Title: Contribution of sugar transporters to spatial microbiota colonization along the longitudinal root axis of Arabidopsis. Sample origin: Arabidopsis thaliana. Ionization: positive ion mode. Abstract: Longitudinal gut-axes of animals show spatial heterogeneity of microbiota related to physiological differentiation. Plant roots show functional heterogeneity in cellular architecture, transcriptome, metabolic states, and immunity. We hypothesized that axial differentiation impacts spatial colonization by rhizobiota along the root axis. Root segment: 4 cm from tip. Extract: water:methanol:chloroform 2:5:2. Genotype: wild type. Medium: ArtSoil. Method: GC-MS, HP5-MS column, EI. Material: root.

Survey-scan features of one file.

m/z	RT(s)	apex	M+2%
265.032	1282	8.3e3	-
577.145	1282	5.8e3	48
416.050	1282	5.5e3	-
279.081	1282	5.1e3	-
460.971	1282	4.5e3	-
417.051	1282	4.0e3	-
133.051	1282	4.0e3	-
413.070	1282	3.1e3	-
327.037	1282	7.5e3	26
399.021	1282	5.6e3	-
370.135	1282	5.5e3	-
205.060	1282	3.9e3	-
133.023	1285	5.0e3	-
220.105	1290	3.2e3	-
137.064	1290	1.3e4	-
361.179	1290	1.2e4	21
159.055	1290	6.0e3	-
331.164	1290	5.6e3	-
107.052	1290	3.2e3	-
239.099	1290	2.3e4	8
357.147	1290	1.8e4	11
189.082	1290	1.7e4	-
91.057	1290	9.5e3	-
133.018	1290	9.2e3	-
105.037	1290	8.8e3	-
139.079	1290	8.6e3	12
133.050	1290	6.4e3	-
331.167	1290	5.7e3	-
157.073	1290	5.3e3	-
93.072	1290	3.7e3	-
332.171	1290	3.6e3	-
229.115	1290	3.4e3	-
173.068	1290	3.2e3	-
218.118	1290	2.1e4	-
129.040	1290	1.2e4	-
117.040	1290	8.8e3	30
257.125	1290	7.2e3	-
271.124	1290	5.5e3	-
89.044	1290	4.6e3	-
129.075	1291	2.0e4	-
305.151	1291	1.4e4	-
319.166	1291	1.0e4	22
103.060	1291	1.0e4	-
169.074	1291	9.6e3	-
219.112	1291	8.1e3	-
243.127	1291	7.1e3	-
143.059	1291	5.9e3	-
233.110	1291	5.2e3	-
203.097	1291	4.7e3	-
259.126	1291	3.2e3	-
199.085	1291	3.0e3	-
289.137	1291	1.1e4	32
230.122	1291	7.1e3	-
343.168	1291	5.9e3	-
306.153	1291	5.1e3	-
293.150	1291	4.6e3	-
81.036	1291	3.5e3	-
345.153	1291	3.0e3	-
433.222	1291	2.1e4	25
593.284	1291	1.3e4	32
318.160	1291	1.0e4	-
569.282	1291	6.3e3	31
683.338	1291	5.4e3	43
523.276	1291	4.7e3	33
265.118	1291	4.4e3	-
171.087	1291	3.4e3	-
451.229	1291	3.3e3	22
193.002	1294	3.0e3	-
327.037	1296	6.6e3	-
217.101	1297	9.7e3	-
117.040	1300	3.1e3	-
193.002	1300	3.3e3	-
218.107	1301	3.2e3	-
217.103	1301	1.2e4	-
129.074	1301	3.0e3	-
204.106	1301	1.4e4	-
217.096	1302	9.1e3	-
327.035	1303	6.5e3	-
222.092	1304	3.4e3	-
221.092	1304	1.5e4	18
295.113	1304	7.2e3	-
369.135	1304	6.6e3	-
327.037	1310	7.1e3	-
193.002	1310	3.5e3	-
333.179	1310	3.0e3	-
169.073	1310	2.6e4	-
243.130	1310	2.3e4	-
271.126	1310	2.0e4	12
129.074	1310	1.4e4	-
129.040	1310	1.1e4	-
103.059	1310	9.1e3	-
309.143	1310	9.1e3	14
331.166	1310	7.6e3	-
232.102	1310	7.0e3	-
117.041	1310	6.6e3	-
219.100	1310	6.3e3	-
293.145	1310	6.0e3	-
234.113	1310	5.5e3	-
245.119	1310	4.4e3	-
294.128	1310	4.2e3	-
157.073	1310	3.9e3	-
203.095	1310	3.5e3	-
192.095	1310	3.3e3	-
231.099	1310	3.1e3	-
332.169	1310	3.0e3	-
89.044	1310	3.0e3	-
450.225	1311	2.8e4	23
133.020	1311	8.9e3	-
236.129	1311	4.6e3	-
235.121	1311	4.5e3	-
229.115	1311	4.4e3	-
407.289	1311	4.0e3	-
227.185	1311	6.8e3	-
407.293	1312	4.5e3	-
192.999	1312	3.6e3	-
133.052	1313	5.6e3	-
305.151	1313	1.2e4	-
189.082	1313	8.5e3	-
265.117	1313	7.2e3	19
523.272	1313	6.0e3	33
306.154	1313	5.1e3	-
293.149	1313	4.9e3	-
231.119	1313	4.3e3	-
539.268	1313	4.1e3	36
593.284	1313	3.4e3	-
207.166	1313	3.3e3	-
433.222	1313	1.8e4	26
230.122	1313	1.2e4	-
221.092	1313	8.4e3	18
318.159	1313	7.6e3	-
319.165	1313	7.4e3	-
523.275	1313	5.5e3	-
343.166	1313	4.3e3	-
291.135	1313	3.6e3	-
143.058	1313	3.7e3	-
193.002	1316	3.6e3	-
193.000	1318	3.8e3	-
297.143	1319	3.4e3	-
327.037	1320	7.8e3	-
343.044	1320	3.1e3	-
354.178	1322	9.4e3	-
267.013	1322	1.4e4	-
415.051	1322	1.1e4	30
326.979	1322	9.5e3	-
399.019	1322	4.1e3	-
279.081	1322	3.7e3	-
401.998	1322	3.5e3	-
327.976	1322	3.0e3	-
503.123	1323	2.7e4	37
295.112	1323	1.7e4	-
369.133	1323	1.0e4	23
401.002	1323	1.0e4	-
324.999	1323	7.6e3	-
225.050	1323	3.8e3	24
577.144	1323	3.8e3	46
299.079	1323	3.0e3	-
193.007	1323	3.8e3	-
339.051	1323	3.8e3	-
328.041	1323	3.3e3	-
319.167	1324	2.1e4	15
331.167	1324	2.1e4	22
204.105	1324	1.7e4	-
205.110	1324	1.1e4	-
157.073	1324	9.2e3	-
131.040	1324	8.3e3	-
133.051	1324	8.0e3	-
305.150	1324	6.2e3	-
230.119	1324	5.2e3	-
69.033	1324	4.1e3	-
89.044	1324	3.8e3	-
365.176	1324	3.5e3	-
249.085	1324	3.0e3	-
191.097	1324	2.7e4	11
129.075	1324	2.5e4	-
129.040	1324	1.9e4	-
149.058	1324	1.9e4	-
103.060	1324	1.6e4	-
117.040	1324	1.4e4	-
133.018	1324	1.4e4	-
189.075	1324	1.2e4	-
229.115	1324	1.0e4	-
155.090	1324	8.3e3	-
231.099	1324	7.5e3	-
245.119	1324	7.3e3	-
143.057	1324	6.5e3	-
450.225	1324	6.1e3	-
203.097	1324	5.8e3	-
227.134	1324	4.3e3	-
241.114	1324	3.9e3	-
232.102	1324	3.5e3	-
130.069	1324	3.4e3	-
451.227	1324	3.2e3	-
206.107	1324	3.2e3	-
291.133	1324	3.2e3	-
345.146	1324	3.0e3	-
81.036	1324	3.0e3	-
119.002	1325	3.8e3	-
257.109	1325	3.6e3	-
193.003	1325	3.9e3	-
207.166	1325	3.4e3	-
